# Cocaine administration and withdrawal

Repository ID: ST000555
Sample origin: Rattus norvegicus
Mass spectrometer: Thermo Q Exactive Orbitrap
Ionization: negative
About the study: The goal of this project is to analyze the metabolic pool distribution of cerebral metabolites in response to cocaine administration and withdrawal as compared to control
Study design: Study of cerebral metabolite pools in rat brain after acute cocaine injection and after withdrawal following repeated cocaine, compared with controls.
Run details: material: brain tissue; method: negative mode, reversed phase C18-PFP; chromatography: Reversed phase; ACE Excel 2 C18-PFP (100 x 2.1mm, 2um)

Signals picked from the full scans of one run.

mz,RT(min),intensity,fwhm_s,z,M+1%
428.3,3.64,1.0e4,4,-,-
806.6,3.64,6.6e3,4,-,-
805.6,3.64,6.2e3,3,-,-
900.1,3.64,6.2e3,4,-,-
737.9,3.64,5.1e3,1,-,-
243.2,3.65,7.7e3,5,-,-
271.1,3.66,1.1e4,2,-,-
336.3,3.66,8.2e3,3,1,38
227.1,3.66,6.6e3,3,-,-
856.8,3.67,2.4e4,3,1,49
915.7,3.67,2.2e4,3,1,47
828.2,3.67,7.4e3,3,1,45
221.1,3.67,6.6e3,4,1,17
903.5,3.68,1.9e4,2,1,41
926.9,3.68,1.1e4,3,-,-
898.7,3.68,9.8e3,3,-,-
587.4,3.68,5.1e3,4,1,47
408.2,3.68,5.0e3,2,-,-
405.2,3.69,1.4e4,3,-,-
669.3,3.69,7.8e3,2,1,45
143.1,3.69,2.0e4,4,-,-
197.1,3.69,1.3e4,2,-,-
944.7,3.69,1.1e4,2,1,59
479.0,3.69,6.3e3,2,-,-
955.8,3.69,5.9e3,5,1,54
802.4,3.70,8.2e3,2,-,-
935.3,3.70,7.2e3,3,-,-
727.2,3.70,5.3e3,2,-,-
726.6,3.71,1.0e4,5,-,-
961.6,3.71,8.9e3,3,1,52
430.3,3.71,6.7e3,4,1,46
831.1,3.71,6.0e3,4,-,-
581.3,3.71,5.1e3,3,-,-
853.1,3.72,2.0e4,2,-,-
358.2,3.72,6.3e3,2,-,-
994.0,3.72,4.9e3,2,-,-
881.6,3.73,2.9e4,3,1,27
777.6,3.73,1.5e4,3,-,-
705.0,3.73,5.8e3,4,-,-
682.4,3.73,5.8e3,3,-,-
